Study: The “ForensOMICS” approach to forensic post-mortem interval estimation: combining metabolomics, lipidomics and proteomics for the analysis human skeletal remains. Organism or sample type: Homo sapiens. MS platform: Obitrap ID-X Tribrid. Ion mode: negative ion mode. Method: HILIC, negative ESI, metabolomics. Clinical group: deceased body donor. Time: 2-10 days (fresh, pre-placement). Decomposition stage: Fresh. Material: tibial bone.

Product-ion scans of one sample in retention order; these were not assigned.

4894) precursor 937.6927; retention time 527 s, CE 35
197.116 / 16%; 223.844 / 11%; 227.200 / 29%; 253.216 / 57%; 255.231 / 100%; 277.072 / 15%; 281.247 / 27%; 340.286 / 12%; 345.716 / 13%; 747.719 / 14%; 773.591 / 18%; 791.741 / 14%; 846.255 / 14%; 891.621 / 93%

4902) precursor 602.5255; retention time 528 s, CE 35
86.976 / 86%; 138.083 / 100%; 143.151 / 100%; 337.987 / 97%

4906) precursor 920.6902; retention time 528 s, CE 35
115.076 / 8%; 158.974 / 12%; 255.232 / 18%; 281.246 / 12%; 356.685 / 8%; 362.192 / 8%; 464.795 / 9%; 612.769 / 9%; 741.604 / 21%; 742.607 / 100%; 794.561 / 9%; 856.671 / 9%; 874.701 / 72%; 910.255 / 9%

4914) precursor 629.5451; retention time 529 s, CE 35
86.118 / 93%; 154.856 / 89%; 228.754 / 100%; 288.157 / 96%; 500.190 / 92%; 524.056 / 91%; 546.841 / 94%; 597.026 / 92%; 625.237 / 98%

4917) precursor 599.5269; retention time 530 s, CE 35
96.103 / 23%; 125.871 / 16%; 236.218 / 20%; 463.271 / 100%; 553.321 / 34%

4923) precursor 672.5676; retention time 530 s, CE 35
85.926 / 50%; 104.027 / 56%; 123.852 / 51%; 171.222 / 47%; 175.179 / 49%; 436.680 / 60%; 456.352 / 59%; 461.825 / 58%; 491.157 / 61%; 672.569 / 100%

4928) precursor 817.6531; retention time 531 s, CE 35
153.127 / 25%; 197.117 / 38%; 215.127 / 85%; 271.154 / 7%; 281.247 / 100%; 289.164 / 19%; 553.409 / 95%; 757.621 / 11%; 817.652 / 62%

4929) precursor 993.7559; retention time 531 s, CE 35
112.985 / 13%; 128.033 / 11%; 202.840 / 14%; 252.797 / 14%; 255.232 / 19%; 281.247 / 100%; 295.227 / 20%; 441.869 / 16%; 458.235 / 17%; 549.675 / 15%; 670.135 / 16%; 848.888 / 15%; 897.363 / 16%; 952.897 / 16%

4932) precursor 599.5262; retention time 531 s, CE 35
124.029 / 8%; 173.405 / 100%; 173.413 / 17%; 181.707 / 8%

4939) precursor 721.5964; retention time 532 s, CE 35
95.050 / 21%; 97.066 / 70%; 113.908 / 12%; 150.170 / 10%; 217.984 / 12%; 250.072 / 11%; 281.249 / 21%; 321.729 / 12%; 428.162 / 10%; 457.354 / 23%; 481.332 / 11%; 555.430 / 13%; 675.572 / 18%; 721.602 / 100%

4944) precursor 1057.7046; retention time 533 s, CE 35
112.985 / 92%; 137.170 / 33%; 140.979 / 31%; 157.184 / 32%; 221.235 / 32%; 298.684 / 32%; 338.904 / 40%; 413.659 / 41%; 454.661 / 38%; 551.831 / 41%; 655.143 / 36%; 811.748 / 40%; 901.369 / 39%; 944.701 / 100%

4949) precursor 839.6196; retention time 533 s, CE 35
90.118 / 43%; 90.999 / 36%; 105.892 / 52%; 113.004 / 44%; 192.209 / 59%; 255.232 / 100%; 281.247 / 67%; 309.690 / 72%; 338.143 / 68%; 374.874 / 74%; 493.186 / 80%; 637.148 / 76%; 834.680 / 95%

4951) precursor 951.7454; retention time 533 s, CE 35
146.097 / 60%; 151.884 / 58%; 255.232 / 100%; 281.246 / 96%; 381.242 / 88%; 427.220 / 89%; 633.748 / 88%; 813.777 / 81%

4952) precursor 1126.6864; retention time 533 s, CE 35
109.014 / 35%; 112.985 / 46%; 113.889 / 43%; 123.883 / 46%; 194.163 / 59%; 222.120 / 58%; 242.853 / 61%; 366.110 / 65%; 375.436 / 65%; 385.821 / 65%; 392.069 / 68%; 437.158 / 69%; 944.695 / 100%; 1110.131 / 72%

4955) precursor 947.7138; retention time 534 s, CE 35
109.140 / 20%; 144.977 / 18%; 162.015 / 22%; 253.250 / 24%; 255.232 / 76%; 281.247 / 100%; 538.829 / 28%; 630.846 / 28%; 780.355 / 27%; 888.893 / 27%; 901.711 / 32%

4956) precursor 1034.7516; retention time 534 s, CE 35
111.086 / 52%; 112.985 / 58%; 128.840 / 52%; 225.132 / 81%; 281.249 / 95%; 533.674 / 92%; 688.616 / 75%; 993.477 / 100%

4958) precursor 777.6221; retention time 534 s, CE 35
111.081 / 87%; 125.096 / 7%; 173.081 / 19%; 229.107 / 13%; 247.118 / 19%; 281.247 / 50%; 283.262 / 44%; 312.197 / 6%; 511.363 / 37%; 513.378 / 45%; 545.475 / 7%; 599.487 / 26%; 731.581 / 9%; 777.622 / 100%

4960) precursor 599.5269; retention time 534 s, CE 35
117.911 / 22%; 189.132 / 23%; 222.966 / 23%; 337.861 / 29%; 463.272 / 100%; 553.322 / 48%

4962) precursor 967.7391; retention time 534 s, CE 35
98.093 / 7%; 99.898 / 9%; 104.882 / 10%; 106.862 / 11%; 110.072 / 12%; 118.112 / 10%; 123.964 / 12%; 137.012 / 12%; 236.103 / 17%; 255.231 / 60%; 281.247 / 100%; 379.872 / 19%; 687.473 / 20%

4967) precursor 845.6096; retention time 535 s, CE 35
113.941 / 13%; 119.106 / 14%; 124.008 / 15%; 129.076 / 14%; 142.936 / 18%; 208.126 / 21%; 253.807 / 19%; 259.841 / 19%; 339.388 / 22%; 705.249 / 21%; 778.619 / 28%; 786.654 / 100%; 800.661 / 53%

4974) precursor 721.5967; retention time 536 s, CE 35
170.100 / 51%; 188.094 / 48%; 211.040 / 48%; 314.705 / 45%; 526.563 / 48%; 721.601 / 100%

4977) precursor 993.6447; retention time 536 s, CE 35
99.076 / 7%; 112.985 / 100%; 127.143 / 9%; 180.972 / 26%; 212.249 / 12%; 281.247 / 64%; 312.922 / 16%; 797.652 / 96%; 883.943 / 14%; 947.711 / 22%

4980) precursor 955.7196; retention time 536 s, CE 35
121.053 / 5%; 173.096 / 5%; 173.837 / 6%; 187.774 / 6%; 191.865 / 8%; 219.992 / 7%; 253.044 / 9%; 255.231 / 8%; 777.543 / 41%; 819.583 / 33%; 909.646 / 100%

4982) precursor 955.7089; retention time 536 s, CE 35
123.886 / 8%; 176.956 / 6%; 185.033 / 6%; 238.087 / 7%; 255.232 / 10%; 263.118 / 8%; 409.439 / 8%; 409.965 / 7%; 469.256 / 8%; 555.385 / 8%; 623.536 / 8%; 777.536 / 43%; 819.583 / 30%; 909.646 / 100%

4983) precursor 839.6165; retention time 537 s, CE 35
116.917 / 47%; 118.091 / 40%; 120.913 / 38%; 126.840 / 55%; 151.199 / 50%; 180.141 / 51%; 187.878 / 65%; 192.169 / 56%; 215.242 / 54%; 241.240 / 57%; 255.231 / 100%; 274.104 / 64%; 337.977 / 61%; 725.647 / 77%

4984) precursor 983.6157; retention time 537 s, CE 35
102.956 / 27%; 149.152 / 20%; 190.994 / 20%; 240.994 / 22%; 255.231 / 63%; 258.060 / 25%; 281.247 / 100%; 322.873 / 26%; 411.945 / 35%; 426.268 / 31%; 463.379 / 24%; 662.230 / 26%; 797.649 / 53%; 862.261 / 28%

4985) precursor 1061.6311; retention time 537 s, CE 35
108.913 / 14%; 108.952 / 13%; 112.985 / 100%; 180.001 / 16%; 286.206 / 21%; 315.922 / 21%; 320.395 / 22%; 387.021 / 23%; 403.170 / 27%; 556.622 / 23%; 666.278 / 24%; 732.695 / 24%

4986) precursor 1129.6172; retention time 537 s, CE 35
112.985 / 100%; 114.927 / 30%; 146.828 / 33%; 153.203 / 34%; 157.843 / 38%; 218.823 / 46%; 272.051 / 44%; 301.808 / 57%; 608.231 / 52%; 670.487 / 52%; 740.851 / 48%; 795.336 / 48%; 954.747 / 44%

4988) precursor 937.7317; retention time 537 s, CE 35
101.075 / 30%; 115.010 / 29%; 144.889 / 33%; 233.141 / 45%; 236.143 / 43%; 247.002 / 39%; 255.231 / 78%; 374.714 / 54%; 377.834 / 45%; 424.832 / 47%; 529.409 / 49%; 552.073 / 60%; 569.243 / 52%; 893.620 / 100%

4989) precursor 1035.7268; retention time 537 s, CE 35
104.852 / 27%; 112.985 / 100%; 273.821 / 44%; 289.702 / 48%; 409.049 / 54%; 573.320 / 49%; 937.055 / 53%; 944.594 / 56%

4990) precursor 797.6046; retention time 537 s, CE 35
97.988 / 11%; 108.052 / 11%; 109.118 / 10%; 111.081 / 38%; 123.841 / 13%; 191.977 / 17%; 255.232 / 23%; 283.262 / 25%; 344.041 / 19%; 359.905 / 20%; 513.380 / 31%; 619.404 / 59%; 751.499 / 49%; 751.607 / 100%

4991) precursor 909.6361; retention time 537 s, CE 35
96.959 / 72%; 108.945 / 15%; 114.949 / 15%; 117.850 / 18%; 161.069 / 19%; 214.160 / 25%; 222.913 / 23%; 331.876 / 26%; 704.807 / 26%; 846.914 / 29%; 875.470 / 26%; 909.639 / 100%

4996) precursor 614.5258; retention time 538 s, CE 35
117.043 / 100%; 157.895 / 94%; 226.825 / 91%; 320.780 / 82%; 331.312 / 90%; 484.010 / 86%; 495.577 / 79%

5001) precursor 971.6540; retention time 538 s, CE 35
130.983 / 55%; 139.106 / 12%; 158.978 / 51%; 171.001 / 11%; 185.191 / 14%; 214.119 / 11%; 217.219 / 13%; 236.845 / 13%; 275.736 / 13%; 281.247 / 100%; 287.163 / 13%; 738.071 / 15%; 907.698 / 36%; 925.707 / 20%

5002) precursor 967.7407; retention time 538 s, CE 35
112.985 / 10%; 130.042 / 6%; 171.102 / 9%; 185.235 / 6%; 209.117 / 22%; 255.231 / 69%; 281.247 / 100%; 309.206 / 14%; 327.214 / 8%; 357.900 / 9%; 604.809 / 7%; 698.407 / 7%; 771.632 / 11%; 803.628 / 8%

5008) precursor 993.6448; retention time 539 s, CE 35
111.842 / 4%; 112.985 / 100%; 168.042 / 9%; 180.972 / 25%; 197.073 / 6%; 228.805 / 6%; 264.027 / 7%; 281.247 / 52%; 300.137 / 7%; 330.278 / 7%; 745.226 / 7%; 797.572 / 8%; 797.652 / 91%; 824.912 / 8%

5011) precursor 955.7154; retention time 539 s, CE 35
100.898 / 4%; 126.078 / 5%; 255.231 / 7%; 297.711 / 7%; 313.778 / 7%; 343.734 / 6%; 412.068 / 6%; 510.693 / 7%; 712.542 / 7%; 759.525 / 10%; 777.541 / 52%; 788.592 / 7%; 819.583 / 29%; 909.646 / 100%

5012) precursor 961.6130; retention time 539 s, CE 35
118.965 / 7%; 130.912 / 6%; 146.960 / 46%; 146.966 / 7%; 174.955 / 100%; 188.126 / 8%; 254.262 / 7%; 258.833 / 8%; 281.248 / 12%; 343.675 / 8%; 349.334 / 9%; 540.916 / 10%; 671.270 / 9%; 879.069 / 10%

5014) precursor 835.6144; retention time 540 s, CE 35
125.096 / 64%; 187.097 / 13%; 255.232 / 14%; 261.133 / 13%; 281.247 / 20%; 283.263 / 20%; 309.279 / 9%; 499.364 / 9%; 525.378 / 14%; 527.395 / 16%; 553.409 / 12%; 699.563 / 8%; 701.561 / 34%; 791.638 / 100%

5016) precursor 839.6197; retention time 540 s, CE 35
92.004 / 8%; 93.983 / 7%; 123.099 / 10%; 125.096 / 42%; 126.100 / 18%; 135.071 / 10%; 169.196 / 14%; 255.232 / 16%; 258.176 / 14%; 281.247 / 15%; 793.642 / 100%

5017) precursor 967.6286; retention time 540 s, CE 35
112.985 / 75%; 125.097 / 7%; 155.107 / 16%; 168.043 / 8%; 180.972 / 9%; 209.117 / 23%; 255.231 / 100%; 281.247 / 94%; 291.195 / 9%; 295.285 / 9%; 298.095 / 9%; 327.216 / 10%; 587.310 / 9%; 771.635 / 55%

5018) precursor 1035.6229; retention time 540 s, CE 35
112.985 / 100%; 190.171 / 18%; 293.013 / 21%; 368.656 / 25%; 443.373 / 22%; 565.722 / 23%; 695.684 / 24%

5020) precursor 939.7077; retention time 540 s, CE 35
108.901 / 26%; 128.854 / 29%; 140.097 / 27%; 141.003 / 26%; 159.841 / 29%; 200.968 / 35%; 255.232 / 84%; 327.216 / 47%; 337.780 / 39%; 761.424 / 52%; 798.271 / 37%; 801.102 / 36%; 851.873 / 37%; 893.622 / 100%

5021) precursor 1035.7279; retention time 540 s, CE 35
112.985 / 100%; 126.107 / 19%; 128.994 / 20%; 135.831 / 21%; 143.062 / 20%; 150.049 / 23%; 151.949 / 20%; 339.660 / 30%; 387.282 / 26%; 423.209 / 28%; 700.874 / 29%

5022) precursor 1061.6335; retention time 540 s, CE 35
112.985 / 100%; 159.900 / 26%; 205.887 / 32%; 514.219 / 31%; 748.466 / 33%; 810.588 / 34%

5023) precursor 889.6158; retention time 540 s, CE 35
102.956 / 32%; 109.850 / 14%; 122.158 / 17%; 132.870 / 15%; 145.809 / 20%; 149.190 / 17%; 198.996 / 19%; 240.100 / 23%; 307.247 / 21%; 366.016 / 21%; 391.734 / 21%; 407.488 / 25%; 771.633 / 100%; 802.613 / 22%

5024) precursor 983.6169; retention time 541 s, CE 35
184.967 / 25%; 255.232 / 67%; 281.247 / 100%; 316.295 / 27%; 343.060 / 25%; 355.766 / 23%; 381.992 / 27%; 419.736 / 23%; 421.134 / 24%; 459.937 / 27%; 476.583 / 27%; 621.124 / 26%; 864.128 / 30%; 934.728 / 30%

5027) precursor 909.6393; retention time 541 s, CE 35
96.959 / 100%; 143.950 / 51%; 152.115 / 46%; 171.824 / 45%; 405.404 / 57%; 909.642 / 65%

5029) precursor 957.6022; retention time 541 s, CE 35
114.080 / 28%; 115.112 / 22%; 130.009 / 26%; 170.036 / 34%; 246.878 / 41%; 255.232 / 53%; 256.223 / 36%; 304.351 / 39%; 354.125 / 43%; 442.516 / 45%; 771.637 / 48%; 779.544 / 48%; 911.644 / 100%

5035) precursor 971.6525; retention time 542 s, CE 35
158.978 / 35%; 223.237 / 21%; 245.213 / 21%; 255.232 / 39%; 259.308 / 24%; 279.230 / 34%; 281.247 / 100%; 335.090 / 25%; 343.748 / 26%; 443.113 / 23%; 531.627 / 24%; 644.146 / 26%; 907.698 / 38%; 925.711 / 58%

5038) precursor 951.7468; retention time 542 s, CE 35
96.969 / 46%; 112.985 / 49%; 151.167 / 48%; 157.168 / 46%; 164.926 / 64%; 194.876 / 47%; 255.232 / 81%; 281.247 / 100%; 301.279 / 62%; 314.280 / 57%; 494.698 / 61%

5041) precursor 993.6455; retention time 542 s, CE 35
112.985 / 46%; 124.834 / 5%; 128.161 / 5%; 130.172 / 5%; 135.060 / 4%; 155.107 / 10%; 180.972 / 16%; 183.201 / 6%; 281.247 / 100%; 386.393 / 9%; 451.721 / 8%; 728.916 / 9%; 797.649 / 24%; 851.979 / 10%

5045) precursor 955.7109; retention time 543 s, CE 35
153.953 / 6%; 180.975 / 7%; 191.119 / 7%; 230.285 / 7%; 255.231 / 12%; 380.435 / 8%; 777.543 / 40%; 819.583 / 24%; 891.616 / 11%; 909.646 / 100%

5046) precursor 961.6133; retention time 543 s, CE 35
118.965 / 10%; 146.960 / 56%; 174.955 / 100%; 240.886 / 4%; 256.947 / 4%; 281.246 / 6%; 414.789 / 5%; 653.212 / 5%; 798.528 / 5%; 910.648 / 6%; 923.905 / 5%; 935.684 / 5%

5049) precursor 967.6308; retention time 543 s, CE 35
112.985 / 68%; 155.107 / 16%; 180.972 / 17%; 209.117 / 27%; 255.231 / 81%; 281.247 / 100%; 327.217 / 12%; 332.287 / 9%; 397.774 / 9%; 402.844 / 8%; 473.360 / 10%; 640.783 / 9%; 682.745 / 9%; 771.636 / 59%

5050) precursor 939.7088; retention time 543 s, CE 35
133.824 / 20%; 135.874 / 23%; 137.904 / 19%; 189.841 / 23%; 192.958 / 21%; 198.936 / 22%; 255.231 / 70%; 276.800 / 29%; 343.425 / 24%; 425.450 / 31%; 425.491 / 26%; 427.109 / 28%; 761.417 / 33%; 893.622 / 100%

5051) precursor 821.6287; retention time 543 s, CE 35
168.042 / 15%; 771.635 / 100%

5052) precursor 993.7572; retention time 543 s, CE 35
112.985 / 43%; 155.107 / 6%; 180.972 / 6%; 195.223 / 6%; 209.117 / 7%; 253.103 / 5%; 281.247 / 100%; 283.263 / 7%; 327.214 / 6%; 367.768 / 6%; 376.958 / 7%; 565.316 / 7%; 638.765 / 6%; 797.651 / 27%

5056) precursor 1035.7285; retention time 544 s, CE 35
109.086 / 15%; 112.985 / 100%; 205.931 / 21%; 366.307 / 23%; 405.715 / 25%; 537.740 / 25%; 537.822 / 26%; 627.536 / 27%

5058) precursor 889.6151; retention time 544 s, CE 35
96.959 / 27%; 99.865 / 28%; 102.956 / 59%; 104.137 / 27%; 200.800 / 42%; 241.142 / 46%; 302.161 / 40%; 339.744 / 39%; 646.186 / 43%; 771.633 / 100%

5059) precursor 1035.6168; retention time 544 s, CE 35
110.869 / 13%; 112.985 / 100%; 123.850 / 16%; 134.123 / 14%; 142.852 / 15%; 169.984 / 18%; 174.143 / 19%; 201.120 / 18%; 495.477 / 24%; 507.210 / 19%; 645.781 / 22%; 815.551 / 21%; 817.469 / 20%

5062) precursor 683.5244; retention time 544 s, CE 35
505.318 / 100%; 637.415 / 45%

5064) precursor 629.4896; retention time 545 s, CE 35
80.986 / 82%; 83.027 / 80%; 115.891 / 89%; 125.833 / 100%; 153.933 / 97%

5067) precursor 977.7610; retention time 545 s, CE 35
105.032 / 16%; 106.036 / 16%; 117.862 / 21%; 166.847 / 22%; 183.024 / 25%; 255.231 / 40%; 273.755 / 22%; 281.247 / 100%; 294.988 / 23%; 385.082 / 31%; 554.255 / 26%; 756.751 / 26%; 823.756 / 25%; 898.328 / 26%

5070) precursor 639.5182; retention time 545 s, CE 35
123.858 / 93%; 220.951 / 98%; 274.943 / 100%; 325.116 / 97%; 397.026 / 98%; 405.943 / 92%; 406.005 / 88%; 463.038 / 97%; 464.898 / 89%

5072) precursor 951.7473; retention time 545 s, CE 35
180.971 / 27%; 203.110 / 26%; 220.911 / 24%; 221.820 / 24%; 230.170 / 28%; 255.232 / 69%; 265.851 / 27%; 275.722 / 29%; 281.247 / 100%; 329.230 / 31%; 380.063 / 29%; 411.907 / 30%; 780.088 / 31%; 917.302 / 29%

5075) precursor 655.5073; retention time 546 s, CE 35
97.917 / 100%; 147.899 / 76%; 156.925 / 88%; 317.027 / 84%; 340.025 / 89%; 440.251 / 86%; 509.001 / 85%

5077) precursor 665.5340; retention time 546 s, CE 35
86.064 / 96%; 146.120 / 95%; 296.042 / 100%; 310.075 / 91%; 337.355 / 95%; 422.072 / 94%

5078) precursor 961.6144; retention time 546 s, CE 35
146.961 / 29%; 149.148 / 21%; 174.955 / 100%; 183.173 / 24%; 200.846 / 21%; 251.053 / 24%; 255.232 / 27%; 281.247 / 46%; 295.691 / 26%; 524.486 / 25%; 535.851 / 26%; 613.695 / 26%

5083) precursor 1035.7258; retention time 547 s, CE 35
102.956 / 26%; 112.985 / 100%; 120.061 / 25%; 212.211 / 39%; 333.171 / 54%; 399.143 / 44%; 420.836 / 56%; 499.687 / 51%; 631.879 / 43%; 707.982 / 51%

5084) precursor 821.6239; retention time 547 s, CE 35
92.068 / 5%; 97.125 / 6%; 104.981 / 7%; 173.087 / 9%; 177.209 / 8%; 674.212 / 12%; 679.898 / 11%; 771.636 / 100%; 774.604 / 14%; 817.804 / 11%

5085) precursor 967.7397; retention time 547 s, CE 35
112.985 / 8%; 155.107 / 18%; 209.117 / 18%; 225.744 / 6%; 236.219 / 6%; 255.231 / 97%; 256.235 / 7%; 281.247 / 100%; 282.249 / 6%; 291.195 / 7%; 309.206 / 13%; 327.217 / 7%; 355.953 / 6%; 765.432 / 6%

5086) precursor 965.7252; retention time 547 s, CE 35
224.188 / 7%; 255.231 / 76%; 281.247 / 100%; 307.189 / 9%; 513.113 / 9%; 801.622 / 9%; 901.710 / 18%

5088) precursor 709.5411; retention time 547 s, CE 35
92.919 / 31%; 121.146 / 36%; 137.131 / 39%; 214.788 / 34%; 281.249 / 100%; 510.712 / 42%

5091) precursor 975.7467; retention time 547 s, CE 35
145.902 / 13%; 147.092 / 12%; 172.125 / 12%; 214.775 / 13%; 239.827 / 17%; 255.233 / 16%; 278.969 / 14%; 281.247 / 100%; 291.195 / 18%; 309.060 / 15%; 309.206 / 16%; 361.388 / 13%; 386.731 / 16%; 911.724 / 17%

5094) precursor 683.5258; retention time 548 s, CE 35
505.318 / 100%; 637.415 / 49%

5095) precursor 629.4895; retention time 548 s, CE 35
78.114 / 97%; 79.898 / 97%; 152.136 / 93%; 175.919 / 100%; 190.043 / 91%

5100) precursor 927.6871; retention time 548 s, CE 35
99.023 / 14%; 107.055 / 19%; 112.985 / 56%; 124.960 / 19%; 128.956 / 22%; 255.231 / 41%; 593.608 / 34%; 859.624 / 100%

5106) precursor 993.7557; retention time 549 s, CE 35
112.985 / 11%; 155.107 / 9%; 281.247 / 100%; 282.251 / 9%; 309.205 / 5%; 323.719 / 4%; 459.847 / 4%; 500.059 / 4%; 596.375 / 5%; 652.503 / 4%; 797.656 / 5%; 947.732 / 5%

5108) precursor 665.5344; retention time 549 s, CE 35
89.954 / 82%; 99.123 / 93%; 124.915 / 86%; 195.794 / 85%; 231.277 / 100%; 284.961 / 94%; 534.250 / 100%

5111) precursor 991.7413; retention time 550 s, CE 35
112.985 / 6%; 208.233 / 5%; 228.216 / 6%; 255.230 / 7%; 281.247 / 100%; 304.277 / 5%; 340.724 / 7%; 411.041 / 5%; 429.156 / 6%; 454.350 / 5%; 542.189 / 6%; 588.709 / 6%; 927.717 / 7%; 945.718 / 7%

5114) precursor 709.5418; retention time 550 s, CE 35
86.944 / 23%; 89.066 / 21%; 90.976 / 22%; 112.986 / 26%; 120.004 / 24%; 123.890 / 22%; 146.012 / 23%; 158.171 / 22%; 187.787 / 25%; 230.233 / 27%; 281.249 / 100%; 507.856 / 22%; 540.726 / 23%; 706.475 / 26%

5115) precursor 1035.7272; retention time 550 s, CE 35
112.985 / 100%; 113.977 / 29%; 114.953 / 26%; 214.827 / 41%; 228.230 / 45%; 330.393 / 51%; 559.583 / 49%; 600.545 / 55%; 755.795 / 50%; 801.530 / 45%; 859.094 / 62%; 907.775 / 53%; 990.736 / 56%

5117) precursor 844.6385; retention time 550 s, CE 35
102.973 / 12%; 122.986 / 14%; 130.160 / 15%; 143.995 / 14%; 149.847 / 14%; 151.825 / 16%; 160.023 / 15%; 168.042 / 18%; 168.100 / 18%; 197.099 / 21%; 200.153 / 17%; 344.374 / 21%; 458.126 / 21%; 785.652 / 100%

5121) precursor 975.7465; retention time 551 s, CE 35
113.969 / 6%; 155.107 / 7%; 165.024 / 8%; 172.115 / 6%; 218.245 / 8%; 223.140 / 8%; 267.174 / 9%; 281.247 / 100%; 309.205 / 14%; 538.948 / 9%; 581.949 / 9%; 797.564 / 15%; 911.726 / 12%; 951.191 / 9%

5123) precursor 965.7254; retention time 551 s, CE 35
215.047 / 5%; 255.232 / 88%; 256.234 / 12%; 278.271 / 5%; 281.247 / 100%; 282.251 / 7%; 307.190 / 15%; 497.431 / 6%; 665.952 / 6%; 782.067 / 6%; 789.626 / 12%; 815.651 / 8%; 883.698 / 8%; 901.706 / 19%

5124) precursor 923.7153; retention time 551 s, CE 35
99.926 / 19%; 112.985 / 70%; 163.878 / 34%; 178.894 / 26%; 180.125 / 26%; 206.035 / 30%; 255.232 / 100%; 386.286 / 35%; 510.841 / 35%; 513.827 / 37%; 615.863 / 40%; 747.541 / 46%; 797.654 / 87%; 819.577 / 42%

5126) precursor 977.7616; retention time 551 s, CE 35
103.934 / 12%; 123.867 / 20%; 136.950 / 16%; 139.855 / 17%; 170.216 / 17%; 226.138 / 21%; 281.247 / 100%; 317.974 / 22%; 411.341 / 20%; 427.411 / 22%; 436.048 / 22%; 942.274 / 29%

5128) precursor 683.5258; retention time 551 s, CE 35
505.318 / 100%; 637.415 / 36%

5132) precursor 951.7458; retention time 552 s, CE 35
139.833 / 19%; 149.942 / 17%; 182.032 / 18%; 211.063 / 21%; 214.092 / 21%; 255.232 / 61%; 281.247 / 100%; 284.736 / 20%; 335.272 / 24%; 341.892 / 24%; 357.396 / 29%; 380.665 / 21%; 512.938 / 23%; 589.706 / 24%

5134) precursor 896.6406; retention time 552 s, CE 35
104.852 / 34%; 106.975 / 35%; 112.985 / 96%; 161.167 / 45%; 168.999 / 43%; 171.929 / 43%; 184.985 / 53%; 466.702 / 57%; 491.154 / 52%; 524.177 / 53%; 770.481 / 55%; 780.540 / 59%; 818.997 / 61%; 850.575 / 100%
